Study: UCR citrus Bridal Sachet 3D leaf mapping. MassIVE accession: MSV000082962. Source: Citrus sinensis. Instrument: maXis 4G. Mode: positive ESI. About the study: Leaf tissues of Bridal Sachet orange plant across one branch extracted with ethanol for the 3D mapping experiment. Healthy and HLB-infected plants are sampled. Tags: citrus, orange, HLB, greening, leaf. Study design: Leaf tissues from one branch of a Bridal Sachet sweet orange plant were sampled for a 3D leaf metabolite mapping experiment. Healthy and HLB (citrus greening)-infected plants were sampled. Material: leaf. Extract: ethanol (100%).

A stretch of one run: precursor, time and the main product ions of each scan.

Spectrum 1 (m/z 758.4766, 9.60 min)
peaks <- data.frame(mass = c(155.0617, 215.0870, 232.0915, 234.1896, 243.1252, 245.1408, 271.1494, 419.2179, 435.2293, 479.2714, 754.5348, 755.4136, 755.5234, 758.4738),
  intensity = c(6, 5, 5, 4, 3, 3, 6, 3, 6, 3, 5, 3, 10, 100))

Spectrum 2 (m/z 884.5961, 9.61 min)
peaks <- data.frame(mass = c(89.0547, 133.0823, 175.0979, 233.1707, 233.1920, 234.1926, 277.2173, 278.2235, 440.7924, 528.0250, 747.2844, 756.4351, 867.5782, 884.6008),
  intensity = c(10, 11, 15, 18, 14, 13, 21, 10, 10, 10, 8, 8, 18, 100))

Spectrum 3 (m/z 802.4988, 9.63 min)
peaks <- data.frame(mass = c(89.0546, 155.0643, 199.0940, 246.1081, 259.1120, 463.2512, 465.0799, 479.2386, 523.2550, 563.8394, 610.8709, 798.5561, 799.5582, 802.5054),
  intensity = c(11, 5, 5, 5, 6, 9, 5, 5, 5, 5, 5, 14, 12, 100))

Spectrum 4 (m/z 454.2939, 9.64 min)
peaks <- data.frame(mass = c(89.0541, 113.1294, 135.1006, 166.0867, 177.1132, 188.1036, 221.1329, 348.2228, 389.2061, 395.2215, 408.3495, 435.3732, 445.2811, 452.0258),
  intensity = c(49, 36, 36, 51, 51, 91, 42, 41, 100, 59, 42, 70, 48, 43))

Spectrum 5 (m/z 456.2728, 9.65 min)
peaks <- data.frame(mass = c(80.0526, 89.0548, 148.0720, 165.0782, 188.1038, 195.0159, 199.1003, 210.1202, 232.1227, 319.1744, 416.3263, 423.2622, 433.2624, 456.2724),
  intensity = c(12, 10, 10, 11, 20, 11, 11, 14, 10, 13, 11, 10, 12, 100))

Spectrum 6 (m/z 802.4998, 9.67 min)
peaks <- data.frame(mass = c(89.0537, 156.0714, 197.0569, 287.1464, 347.1648, 375.2040, 394.3168, 479.2421, 551.3127, 669.4116, 798.4737, 798.5439, 799.5563, 802.5047),
  intensity = c(4, 5, 5, 8, 5, 9, 4, 9, 6, 5, 5, 18, 17, 100))

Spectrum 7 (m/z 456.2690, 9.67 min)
peaks <- data.frame(mass = c(121.0614, 180.0238, 243.1237, 260.1314, 261.1414, 323.9012, 389.2143, 395.8081, 435.2162, 445.2795, 453.2633, 453.7655, 454.2589, 456.2684),
  intensity = c(12, 9, 9, 9, 18, 10, 26, 9, 9, 11, 17, 11, 10, 100))

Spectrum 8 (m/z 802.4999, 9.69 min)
peaks <- data.frame(mass = c(177.1105, 183.1086, 199.0926, 220.1220, 244.1304, 347.1720, 435.2369, 463.2587, 551.2880, 625.3883, 745.8864, 798.5470, 799.5451, 802.4999),
  intensity = c(8, 5, 3, 4, 4, 4, 3, 3, 5, 4, 4, 19, 7, 100))

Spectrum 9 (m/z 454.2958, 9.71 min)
peaks <- data.frame(mass = c(89.0534, 113.1308, 121.0608, 133.0851, 177.1028, 207.1357, 282.9562, 370.9178, 380.7781, 389.2184, 407.2037, 445.8102, 451.2973, 452.3009),
  intensity = c(41, 69, 49, 32, 47, 33, 31, 39, 37, 100, 34, 41, 100, 74))

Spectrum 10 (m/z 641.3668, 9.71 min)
peaks <- data.frame(mass = c(96.9148, 143.0319, 149.0058, 150.1021, 189.0244, 222.1400, 277.0250, 294.8734, 366.2280, 409.1911, 491.0853, 524.2275, 639.3826, 641.3724),
  intensity = c(7, 9, 7, 8, 9, 10, 8, 7, 10, 8, 9, 11, 32, 100))

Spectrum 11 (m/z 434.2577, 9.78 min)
peaks <- data.frame(mass = c(89.0592, 121.0612, 133.0887, 156.9980, 161.0687, 165.0892, 177.0162, 177.1263, 243.1286, 278.9863, 431.2524, 431.7620, 432.2902, 434.2612),
  intensity = c(10, 9, 12, 10, 11, 8, 8, 9, 10, 8, 11, 11, 13, 100))

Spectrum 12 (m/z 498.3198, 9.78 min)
peaks <- data.frame(mass = c(89.0550, 113.1312, 177.1086, 184.0973, 210.1174, 222.1428, 292.1577, 433.2407, 489.2960, 493.3191, 494.3184, 495.2331, 495.3143, 496.3174),
  intensity = c(25, 15, 33, 16, 31, 18, 17, 23, 22, 23, 26, 17, 100, 83))

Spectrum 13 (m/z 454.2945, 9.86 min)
peaks <- data.frame(mass = c(102.0652, 121.0616, 199.1201, 210.1087, 232.1065, 232.1233, 254.1461, 290.0834, 315.1801, 346.2533, 394.9228, 395.0988, 415.2504, 445.2792),
  intensity = c(82, 54, 62, 56, 60, 62, 62, 64, 62, 60, 62, 60, 62, 100))

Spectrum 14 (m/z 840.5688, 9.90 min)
peaks <- data.frame(mass = c(87.0486, 89.0534, 181.0026, 191.1206, 233.1845, 255.1833, 277.2092, 283.1712, 303.2404, 321.2439, 823.5335, 824.5384, 825.5432, 840.5699),
  intensity = c(6, 5, 5, 5, 7, 7, 13, 5, 6, 5, 17, 7, 6, 100))

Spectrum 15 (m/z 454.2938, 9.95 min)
peaks <- data.frame(mass = c(147.0774, 150.0658, 165.0924, 177.1067, 254.1348, 277.2072, 387.2387, 389.2217, 389.7172, 390.2108, 451.2272, 451.2933, 452.2343, 452.3017),
  intensity = c(38, 39, 56, 47, 38, 42, 41, 48, 65, 48, 44, 95, 45, 100))

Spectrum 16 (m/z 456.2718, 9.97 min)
peaks <- data.frame(mass = c(89.0536, 133.0905, 165.0875, 177.1105, 188.1024, 280.8939, 389.2121, 392.7807, 413.3608, 445.2683, 453.2455, 453.7962, 454.2909, 456.2679),
  intensity = c(24, 20, 12, 14, 11, 11, 22, 12, 13, 21, 11, 29, 15, 100))

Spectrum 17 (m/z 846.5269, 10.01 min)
peaks <- data.frame(mass = c(121.0648, 154.8546, 202.0750, 233.1919, 234.1981, 375.1990, 419.2252, 714.4520, 757.4920, 807.9929, 826.5440, 842.5652, 843.5704, 846.5263),
  intensity = c(5, 5, 5, 5, 6, 7, 5, 5, 7, 12, 8, 5, 16, 100))

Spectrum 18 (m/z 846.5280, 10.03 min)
peaks <- data.frame(mass = c(159.0334, 167.1094, 257.1324, 278.2291, 280.2294, 391.8843, 444.9860, 595.3545, 773.4315, 808.0079, 842.5744, 843.5046, 843.5698, 846.5264),
  intensity = c(4, 7, 5, 6, 5, 5, 6, 5, 7, 7, 18, 8, 5, 100))

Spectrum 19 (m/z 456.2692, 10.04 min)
peaks <- data.frame(mass = c(89.0534, 93.0654, 121.0623, 131.0702, 196.0874, 233.1922, 254.1454, 326.2086, 341.1873, 389.2125, 408.1991, 445.2860, 453.7702, 456.2757),
  intensity = c(9, 9, 11, 9, 10, 14, 17, 20, 10, 16, 9, 10, 17, 100))

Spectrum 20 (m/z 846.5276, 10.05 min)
peaks <- data.frame(mass = c(243.1435, 246.1139, 269.2473, 334.1635, 346.1947, 431.9461, 496.8749, 523.2758, 773.4382, 807.9971, 842.5734, 842.6508, 843.5792, 846.5205),
  intensity = c(7, 6, 6, 7, 6, 6, 6, 6, 9, 13, 31, 7, 13, 100))

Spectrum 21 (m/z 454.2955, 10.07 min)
peaks <- data.frame(mass = c(89.0530, 115.0698, 210.1193, 232.1261, 305.1602, 317.2096, 324.8361, 326.2082, 387.2276, 389.2185, 443.2935, 445.2881, 451.2968, 452.2901),
  intensity = c(37, 28, 68, 41, 29, 33, 40, 48, 30, 75, 39, 82, 100, 92))

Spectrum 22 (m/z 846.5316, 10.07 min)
peaks <- data.frame(mass = c(233.1861, 245.9451, 267.0193, 287.1361, 303.1335, 419.2227, 520.7909, 524.2759, 535.7554, 567.2932, 808.0015, 842.5803, 843.5837, 846.5266),
  intensity = c(5, 5, 4, 5, 3, 5, 3, 4, 4, 5, 6, 13, 5, 100))

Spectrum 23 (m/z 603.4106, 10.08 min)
peaks <- data.frame(mass = c(87.0420, 89.0527, 121.0629, 122.0628, 133.0843, 147.0815, 165.0906, 177.1134, 209.1189, 232.1324, 233.1872, 277.2163, 321.2365, 603.4175),
  intensity = c(20, 21, 32, 18, 31, 17, 15, 39, 16, 21, 15, 48, 31, 100))

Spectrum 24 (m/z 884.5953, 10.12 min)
peaks <- data.frame(mass = c(117.0867, 159.1172, 165.0855, 221.1359, 233.1911, 235.1980, 257.1360, 277.2393, 343.2014, 451.7918, 842.1149, 867.5549, 868.5733, 884.5911),
  intensity = c(6, 10, 6, 6, 10, 6, 10, 6, 6, 6, 6, 10, 13, 100))

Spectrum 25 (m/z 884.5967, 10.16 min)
peaks <- data.frame(mass = c(89.0541, 121.0604, 133.0831, 147.0779, 209.1196, 233.1881, 233.2197, 234.1892, 277.2108, 674.5029, 755.4447, 867.6105, 868.5693, 884.5907),
  intensity = c(7, 7, 15, 10, 11, 21, 7, 8, 16, 7, 7, 8, 10, 100))

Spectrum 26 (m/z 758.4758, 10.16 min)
peaks <- data.frame(mass = c(171.0629, 232.0920, 246.0983, 301.1600, 331.1740, 359.2054, 375.1990, 463.2558, 507.2680, 685.3827, 737.4974, 754.4604, 754.5189, 758.4783),
  intensity = c(5, 4, 3, 3, 5, 3, 3, 3, 3, 6, 3, 4, 7, 100))

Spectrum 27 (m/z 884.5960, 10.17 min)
peaks <- data.frame(mass = c(89.0543, 133.0813, 140.0611, 165.0917, 177.1234, 210.1444, 233.1896, 255.1620, 277.2180, 298.1669, 595.3147, 867.5820, 868.5538, 884.5946),
  intensity = c(8, 10, 5, 6, 5, 6, 10, 8, 17, 5, 6, 16, 5, 100))

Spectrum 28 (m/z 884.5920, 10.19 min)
peaks <- data.frame(mass = c(89.0527, 121.0627, 134.0582, 141.0490, 149.0935, 233.1895, 262.0975, 263.1684, 277.2130, 542.3599, 545.1464, 625.5138, 867.5818, 884.5936),
  intensity = c(17, 7, 6, 6, 13, 24, 6, 10, 22, 8, 7, 7, 7, 100))

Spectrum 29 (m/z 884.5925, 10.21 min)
peaks <- data.frame(mass = c(133.0834, 147.0771, 150.0730, 151.0237, 233.1887, 263.1461, 301.2262, 377.2740, 453.3372, 524.9801, 812.0654, 867.5914, 881.5935, 884.5966),
  intensity = c(14, 6, 6, 9, 17, 9, 7, 6, 9, 9, 7, 7, 6, 100))

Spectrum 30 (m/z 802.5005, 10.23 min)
peaks <- data.frame(mass = c(127.0299, 156.0737, 243.1231, 259.1040, 347.1785, 464.8243, 729.3683, 730.4008, 746.4872, 756.9188, 781.5162, 798.5476, 799.5502, 802.4980),
  intensity = c(3, 3, 3, 3, 5, 3, 3, 4, 3, 3, 5, 16, 9, 100))

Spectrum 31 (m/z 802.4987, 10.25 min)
peaks <- data.frame(mass = c(133.0853, 183.0965, 185.0695, 235.0230, 391.1925, 551.2944, 552.3148, 558.8553, 567.2873, 669.3790, 669.4116, 798.5423, 799.5612, 802.5020),
  intensity = c(7, 3, 3, 4, 8, 4, 4, 3, 3, 4, 6, 16, 14, 100))

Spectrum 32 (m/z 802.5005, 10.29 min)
peaks <- data.frame(mass = c(166.0977, 177.1065, 375.1928, 381.7499, 407.0877, 465.2750, 558.8740, 625.3884, 713.4577, 798.5542, 799.4964, 799.5583, 799.9901, 802.4990),
  intensity = c(3, 3, 5, 3, 3, 4, 3, 3, 3, 18, 4, 8, 3, 100))

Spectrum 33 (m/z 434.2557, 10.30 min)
peaks <- data.frame(mass = c(89.0539, 121.0688, 133.0882, 171.0595, 177.1152, 217.0561, 233.1864, 251.0768, 279.8889, 415.2303, 415.2599, 416.2584, 432.2585, 434.2617),
  intensity = c(6, 9, 8, 11, 6, 6, 6, 7, 8, 6, 7, 6, 7, 100))

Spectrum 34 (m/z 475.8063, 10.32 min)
peaks <- data.frame(mass = c(80.0602, 89.0545, 113.1316, 133.0844, 165.0890, 210.1153, 232.1262, 304.1948, 400.2324, 411.2321, 411.7376, 451.2360, 459.2757, 464.8119),
  intensity = c(56, 100, 71, 96, 49, 41, 60, 44, 50, 51, 56, 46, 56, 46))

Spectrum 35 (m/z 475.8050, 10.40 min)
peaks <- data.frame(mass = c(89.0584, 121.0476, 133.0836, 209.1160, 221.1350, 263.1501, 277.2193, 345.7425, 361.2253, 411.2295, 422.6854, 459.2792, 464.8221, 467.2938),
  intensity = c(72, 50, 92, 87, 58, 47, 62, 66, 51, 99, 45, 100, 66, 61))

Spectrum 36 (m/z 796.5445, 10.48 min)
peaks <- data.frame(mass = c(89.0559, 133.0835, 165.0854, 177.1138, 233.1899, 234.1985, 277.2177, 321.2510, 375.1975, 397.2417, 508.1309, 779.5158, 780.5130, 796.5478),
  intensity = c(7, 3, 2, 2, 9, 2, 3, 2, 2, 2, 2, 13, 6, 100))

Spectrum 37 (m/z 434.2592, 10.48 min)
peaks <- data.frame(mass = c(87.0384, 89.0540, 117.0830, 121.0783, 131.0614, 133.0822, 138.9886, 155.0980, 165.0820, 188.1048, 199.2117, 209.1188, 218.8677, 434.2609),
  intensity = c(12, 11, 9, 9, 11, 19, 12, 13, 11, 13, 9, 16, 10, 100))

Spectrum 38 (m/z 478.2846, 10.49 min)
peaks <- data.frame(mass = c(89.0504, 144.0695, 210.1191, 221.1543, 233.1936, 254.1497, 265.1620, 277.2112, 411.2298, 411.7373, 454.0806, 467.3001, 476.3030, 478.2852),
  intensity = c(16, 14, 15, 23, 17, 16, 20, 21, 44, 16, 19, 16, 24, 100))

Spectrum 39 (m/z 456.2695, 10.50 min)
peaks <- data.frame(mass = c(80.0444, 93.0719, 114.1497, 117.0812, 133.0848, 166.0891, 210.1113, 233.1995, 363.1729, 389.7348, 407.2774, 453.2657, 453.7934, 456.2723),
  intensity = c(20, 17, 15, 15, 14, 13, 14, 14, 15, 15, 14, 18, 22, 100))

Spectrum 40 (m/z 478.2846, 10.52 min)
peaks <- data.frame(mass = c(113.1336, 133.0822, 144.0712, 188.1074, 205.0257, 210.1127, 260.1226, 277.2235, 292.1403, 314.1720, 344.9377, 364.1941, 476.3071, 478.2886),
  intensity = c(9, 10, 12, 14, 10, 18, 9, 10, 13, 14, 9, 11, 16, 100))

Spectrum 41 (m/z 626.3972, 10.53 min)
peaks <- data.frame(mass = c(171.0621, 172.0649, 188.0612, 200.0978, 201.0671, 215.0871, 216.0941, 243.1161, 278.2239, 375.1957, 391.1641, 553.2944, 623.4432, 626.3962),
  intensity = c(2, 2, 3, 2, 2, 2, 2, 3, 2, 5, 2, 5, 6, 100))

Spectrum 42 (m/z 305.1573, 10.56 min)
peaks <- data.frame(mass = c(166.1120, 178.8638, 212.2348, 218.0827, 221.0279, 236.0070, 248.0805, 305.1572),
  intensity = c(7, 4, 4, 7, 7, 10, 6, 100))

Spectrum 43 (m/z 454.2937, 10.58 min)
peaks <- data.frame(mass = c(113.1363, 121.0602, 124.0801, 147.0750, 166.0905, 177.1090, 249.9162, 371.9288, 389.7202, 441.2731, 445.2757, 451.2826, 452.2499, 452.2928),
  intensity = c(43, 62, 35, 37, 36, 55, 38, 34, 37, 46, 52, 100, 60, 70))

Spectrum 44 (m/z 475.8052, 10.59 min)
peaks <- data.frame(mass = c(89.0540, 113.1290, 121.0600, 133.0849, 165.0962, 221.1374, 233.1801, 277.2155, 282.1769, 409.2484, 411.2286, 459.2810, 464.8126, 473.3361),
  intensity = c(64, 26, 40, 26, 33, 51, 27, 82, 29, 36, 24, 100, 43, 26))

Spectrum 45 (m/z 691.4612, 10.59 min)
peaks <- data.frame(mass = c(89.0555, 133.0850, 175.0950, 221.1394, 233.1813, 235.1253, 277.2203, 278.2194, 303.2276, 307.1583, 321.2273, 321.2662, 625.3862, 691.4698),
  intensity = c(79, 82, 61, 54, 48, 27, 33, 38, 27, 29, 31, 48, 48, 100))

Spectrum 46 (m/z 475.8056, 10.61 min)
peaks <- data.frame(mass = c(89.0562, 121.0641, 133.0867, 167.0890, 219.1252, 221.1325, 233.1905, 254.1190, 277.2118, 331.1919, 408.7686, 409.7678, 459.2817, 467.2859),
  intensity = c(43, 100, 63, 33, 30, 37, 32, 30, 59, 41, 39, 52, 68, 49))

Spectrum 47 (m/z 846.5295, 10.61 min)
peaks <- data.frame(mass = c(147.0788, 199.1679, 234.1770, 271.1506, 567.3795, 595.3392, 611.3210, 639.3553, 705.5751, 808.0001, 826.5468, 842.5779, 843.5625, 846.5302),
  intensity = c(5, 6, 6, 12, 6, 5, 6, 6, 5, 5, 6, 14, 9, 100))

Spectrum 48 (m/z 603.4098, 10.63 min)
peaks <- data.frame(mass = c(89.0558, 133.0806, 233.1895, 235.1396, 277.2179, 278.2221, 309.2004, 309.2199, 359.2249, 491.2801, 501.2846, 597.4060, 600.3391, 603.4147),
  intensity = c(27, 13, 34, 14, 35, 15, 10, 10, 12, 31, 11, 14, 14, 100))

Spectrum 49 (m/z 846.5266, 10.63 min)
peaks <- data.frame(mass = c(183.1032, 218.0813, 321.2500, 331.1742, 551.2982, 595.3283, 611.2807, 734.0051, 773.4661, 825.5060, 825.5492, 842.5157, 842.5661, 846.5306),
  intensity = c(7, 9, 7, 10, 6, 12, 6, 7, 8, 6, 7, 7, 13, 100))

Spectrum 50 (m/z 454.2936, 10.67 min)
peaks <- data.frame(mass = c(121.0605, 155.0946, 210.1115, 217.1041, 271.1511, 277.2202, 389.2096, 389.7167, 445.3023, 451.2362, 451.2925, 452.2988, 452.3755, 454.2945),
  intensity = c(58, 28, 62, 26, 25, 39, 27, 31, 42, 38, 100, 35, 42, 31))

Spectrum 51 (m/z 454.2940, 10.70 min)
peaks <- data.frame(mass = c(113.1302, 121.0610, 131.0693, 166.0860, 177.1090, 228.1279, 251.0890, 277.2138, 361.2347, 387.2480, 389.2218, 413.1113, 451.2936, 452.3131),
  intensity = c(47, 55, 62, 35, 65, 38, 40, 35, 46, 42, 53, 33, 100, 41))

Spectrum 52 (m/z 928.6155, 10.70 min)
peaks <- data.frame(mass = c(155.0641, 233.1769, 279.1955, 637.9877, 656.3807, 678.9908, 707.7792, 757.4471, 801.4827, 802.5154, 910.2260, 911.5767, 912.6818, 928.6229),
  intensity = c(13, 21, 16, 12, 17, 12, 12, 22, 12, 17, 16, 14, 15, 100))

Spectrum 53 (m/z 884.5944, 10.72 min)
peaks <- data.frame(mass = c(89.0531, 121.0634, 133.0838, 137.0910, 163.1037, 233.1883, 234.1991, 277.2155, 303.2310, 309.2023, 713.4272, 758.4849, 867.5779, 884.5955),
  intensity = c(18, 7, 11, 10, 7, 23, 9, 25, 7, 9, 12, 10, 16, 100))

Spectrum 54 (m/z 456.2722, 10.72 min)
peaks <- data.frame(mass = c(89.0542, 113.1305, 177.1142, 199.1006, 221.1345, 251.0480, 304.1897, 315.1580, 375.1321, 389.7339, 445.2812, 445.7772, 453.7985, 456.2771),
  intensity = c(22, 12, 23, 14, 10, 10, 12, 11, 13, 26, 23, 12, 12, 100))

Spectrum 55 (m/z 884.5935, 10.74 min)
peaks <- data.frame(mass = c(89.0527, 133.0851, 147.0787, 150.0663, 165.0909, 233.1877, 233.2148, 277.2175, 463.2625, 539.7360, 713.4495, 867.5591, 882.5657, 884.5955),
  intensity = c(13, 15, 6, 14, 9, 22, 6, 13, 6, 8, 7, 6, 7, 100))

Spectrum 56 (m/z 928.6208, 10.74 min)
peaks <- data.frame(mass = c(89.0543, 133.0810, 190.9569, 233.2074, 234.1946, 277.2110, 309.1964, 365.0172, 435.8180, 465.1024, 758.4724, 758.5273, 924.0046, 928.6100),
  intensity = c(11, 20, 11, 14, 13, 29, 18, 12, 11, 11, 14, 15, 35, 100))

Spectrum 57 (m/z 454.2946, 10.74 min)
peaks <- data.frame(mass = c(113.1289, 121.0598, 133.0832, 155.0631, 165.0947, 177.1131, 188.1035, 348.2285, 389.2183, 389.7221, 445.2874, 451.2524, 451.2932, 452.2936),
  intensity = c(69, 78, 91, 45, 51, 78, 46, 51, 85, 61, 61, 51, 100, 66))

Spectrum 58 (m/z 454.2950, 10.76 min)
peaks <- data.frame(mass = c(80.0466, 102.0608, 135.0758, 165.0878, 177.1053, 184.8652, 210.1165, 284.1391, 389.2099, 443.3038, 445.2885, 445.7855, 451.2916, 452.2948),
  intensity = c(29, 32, 37, 30, 50, 31, 36, 31, 30, 33, 37, 38, 100, 65))

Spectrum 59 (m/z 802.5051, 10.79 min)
peaks <- data.frame(mass = c(179.1265, 199.0918, 247.2131, 259.1196, 287.1515, 316.1821, 375.1953, 523.2651, 551.2972, 669.4352, 669.8584, 798.5507, 799.6039, 802.5029),
  intensity = c(3, 6, 3, 3, 5, 3, 5, 4, 3, 6, 3, 9, 3, 100))

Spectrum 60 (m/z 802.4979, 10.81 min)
peaks <- data.frame(mass = c(155.0658, 204.0920, 215.0910, 216.0921, 287.1448, 313.0854, 523.2726, 551.3027, 567.3027, 669.4265, 798.3734, 798.5498, 799.5582, 802.4985),
  intensity = c(6, 4, 4, 3, 3, 3, 4, 7, 4, 7, 4, 6, 6, 100))
